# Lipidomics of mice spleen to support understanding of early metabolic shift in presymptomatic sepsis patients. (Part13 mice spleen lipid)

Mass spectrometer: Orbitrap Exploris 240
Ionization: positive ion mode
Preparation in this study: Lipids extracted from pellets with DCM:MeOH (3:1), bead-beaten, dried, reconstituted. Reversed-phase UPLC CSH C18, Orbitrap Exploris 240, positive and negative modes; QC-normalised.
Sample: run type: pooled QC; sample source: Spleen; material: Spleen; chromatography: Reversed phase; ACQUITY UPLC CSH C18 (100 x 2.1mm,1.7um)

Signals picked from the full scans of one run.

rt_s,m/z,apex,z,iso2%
803,1044.204,5.7e7,1,95
803,1100.267,2.7e7,1,100
804,1072.234,1.6e7,1,91
804,1162.284,7.9e6,1,104
805,1134.254,4.6e7,1,103
805,1190.316,1.5e7,1,-
805,758.222,1.3e7,1,60
805,1193.316,1.1e7,-,-
805,748.622,8.3e6,1,12
805,780.590,9.8e6,1,18
806,744.206,1.8e7,1,55
806,1194.221,1.7e7,1,-
806,1251.284,8.7e6,1,-
807,924.270,2.8e7,1,80
810,984.237,2.1e8,1,86
810,786.307,6.6e7,1,53
810,1040.298,5.1e7,1,89
810,1012.267,2.1e7,1,86
810,1026.284,1.5e7,1,86
810,991.186,1.0e7,1,39
810,969.209,9.6e6,1,30
810,968.211,9.5e6,-,-
810,967.213,9.3e6,-,-
810,990.192,8.9e6,-,-
812,924.270,1.6e8,1,77
812,952.301,1.4e7,1,68
812,817.193,9.7e6,1,64
812,862.287,8.8e6,1,66
812,1250.283,7.7e6,-,-
812,981.334,7.6e6,1,53
814,966.317,1.3e9,1,83
814,1023.380,3.2e7,1,52
814,1022.379,3.1e7,-,-
814,1008.361,1.0e7,1,65
814,889.232,8.3e6,1,72
815,982.257,6.2e7,1,-
815,994.348,2.8e7,1,83
815,1038.319,1.4e7,1,-
815,1014.262,1.2e7,1,-
816,892.297,1.2e7,1,59
816,299.062,7.6e6,-,-
817,1146.327,2.4e9,1,-
817,813.684,7.6e7,1,17
817,202.078,5.4e7,1,-
817,1147.159,2.0e7,1,65
817,1147.193,1.4e7,-,-
817,203.086,1.2e7,-,-
817,1167.256,1.1e7,1,-
817,1111.286,1.0e7,1,91
817,355.070,9.4e6,-,-
817,1149.191,9.3e6,-,-
817,359.028,9.2e6,-,-
818,1203.389,1.4e8,1,73
818,1202.389,1.1e8,-,-
818,1175.357,3.4e7,1,80
818,1174.356,2.9e7,-,-
818,1147.495,1.9e7,1,64
818,835.666,9.7e6,1,-
818,1149.460,8.5e6,-,-
818,1188.368,1.9e7,1,89
819,787.669,3.3e7,1,13
819,758.222,8.2e7,1,61
819,924.270,4.0e7,1,77
820,1134.255,4.4e7,1,-
820,1137.253,3.0e7,1,30
820,1191.313,2.8e7,1,69
820,1190.311,2.3e7,-,-
820,814.284,1.1e7,1,57
820,591.496,8.9e6,1,-
821,684.239,1.3e7,1,47
821,1132.273,1.1e7,1,-
822,742.281,3.1e7,1,50
822,1386.193,1.6e7,1,-
822,1442.256,1.0e7,1,-
825,922.291,2.0e8,1,82
825,1352.206,2.0e7,1,-
825,1296.144,1.8e7,1,-
825,662.572,9.3e6,1,10
826,980.332,1.2e7,1,82
826,952.301,1.2e7,-,-
826,953.302,1.2e7,1,46
827,926.270,9.5e7,1,29
829,1058.256,1.1e7,1,92
831,1087.160,1.4e7,1,59
831,1086.160,1.3e7,-,-
831,1264.206,1.3e7,1,-
831,1205.240,9.8e6,1,61
831,1204.239,8.1e6,-,-
831,1176.210,7.2e7,1,-
831,1236.177,7.1e7,1,-
831,1074.288,3.7e7,1,96
831,1292.239,3.5e7,1,-
831,1232.273,3.1e7,1,-
831,810.682,2.1e7,1,19
831,832.664,1.0e7,1,18
831,1279.224,8.0e6,1,74
833,1444.382,8.4e6,1,-
833,1026.193,1.1e8,1,92
833,1082.254,7.6e6,1,93
834,646.613,1.7e7,1,14
836,1186.308,8.4e6,1,46
836,1220.346,1.7e9,1,-
836,1276.408,1.0e8,1,-
836,202.078,3.4e7,1,-
836,1248.373,2.1e7,1,-
836,1262.386,1.6e7,1,-
836,1241.274,1.4e7,1,-
836,203.086,7.9e6,-,-
836,1116.243,7.4e6,-,-
837,1117.242,8.7e6,1,78
837,1138.251,8.5e6,1,-
838,1190.313,1.6e7,1,101
839,1040.336,9.2e8,1,93
839,1096.399,3.8e7,1,96
839,1292.240,2.1e7,1,-
839,1236.176,2.0e7,1,-
839,1068.366,1.4e7,1,90
839,1386.289,7.5e6,1,-
840,1056.276,3.5e7,1,102
840,818.225,9.7e6,1,63
840,1390.191,8.6e6,-,-
840,1112.338,8.6e6,1,110
840,1387.194,1.3e7,1,-
841,860.326,5.1e7,1,61
842,1232.272,5.0e7,1,-
842,1176.210,1.8e8,1,-
842,1130.349,1.8e7,1,109
842,1204.238,1.1e7,1,81
842,1218.256,8.7e6,1,107
843,1074.287,3.8e7,1,94
847,1116.243,1.4e8,1,-
847,1172.306,2.7e7,1,-
847,1144.273,8.5e6,1,96
848,1326.228,2.4e7,1,-
848,1206.301,1.5e7,1,-
848,1136.253,9.2e6,-,-
848,996.310,1.1e8,1,90
848,736.543,1.9e7,1,15
848,1384.289,1.3e7,-,-
848,1382.290,8.9e6,-,-
849,1177.210,1.2e8,1,71
849,1176.210,1.0e8,-,-
849,1232.273,3.2e7,1,-
849,1204.237,8.1e6,-,-
850,832.240,4.9e7,1,64
850,1267.261,2.4e7,-,-
850,1266.260,1.9e7,-,-
850,1225.302,1.1e7,1,72
851,966.226,4.5e7,1,76
851,816.299,1.4e7,1,66
853,1294.365,1.4e9,1,-
853,1350.427,1.1e8,1,-
853,202.078,3.0e7,1,-
853,1336.403,1.2e7,1,-
853,1315.294,1.1e7,1,-
853,1294.567,9.3e6,1,-
853,1297.201,9.1e6,1,-
854,1322.396,2.1e7,1,-
855,815.700,2.0e7,1,15
856,619.527,1.9e7,1,10
856,614.572,1.2e7,1,-
856,1216.065,9.4e6,1,42
857,1266.260,2.2e7,1,-
857,1269.259,2.1e7,1,39
857,1330.225,1.1e7,-,-
857,1056.275,3.5e7,1,96
859,1114.355,7.1e8,1,103
859,1170.417,4.0e7,1,95
859,1142.384,1.4e7,1,84
860,1188.364,7.7e6,-,-
860,1131.296,2.5e7,1,65
860,1130.295,2.2e7,-,-
863,648.629,3.5e7,1,14
863,670.611,1.8e7,1,13
863,630.618,8.8e6,1,13
863,721.718,7.8e6,1,14
865,934.345,4.8e7,1,71
865,812.697,8.7e6,1,15
866,1268.260,3.0e7,-,-
866,1206.293,1.4e7,1,-
866,1383.290,1.3e7,-,-
866,1385.288,1.1e7,-,-
867,1056.276,1.8e7,1,93
867,1410.423,1.1e7,1,-
868,1368.384,9.2e8,1,-
868,1424.446,8.6e7,1,-
868,1070.328,3.9e7,1,98
868,1396.411,1.5e7,1,-
868,1369.166,8.8e6,1,85
873,906.259,2.7e7,1,82
873,1322.322,1.0e7,-,-
875,202.078,1.3e7,1,-
875,890.319,1.3e7,1,64
875,1323.323,1.2e7,1,86
876,1188.373,4.8e8,1,-
876,1245.437,4.7e7,1,68
876,1244.436,3.7e7,-,-
876,1216.402,8.0e6,1,-
878,1206.302,2.0e7,1,79
878,1204.313,1.2e7,1,-
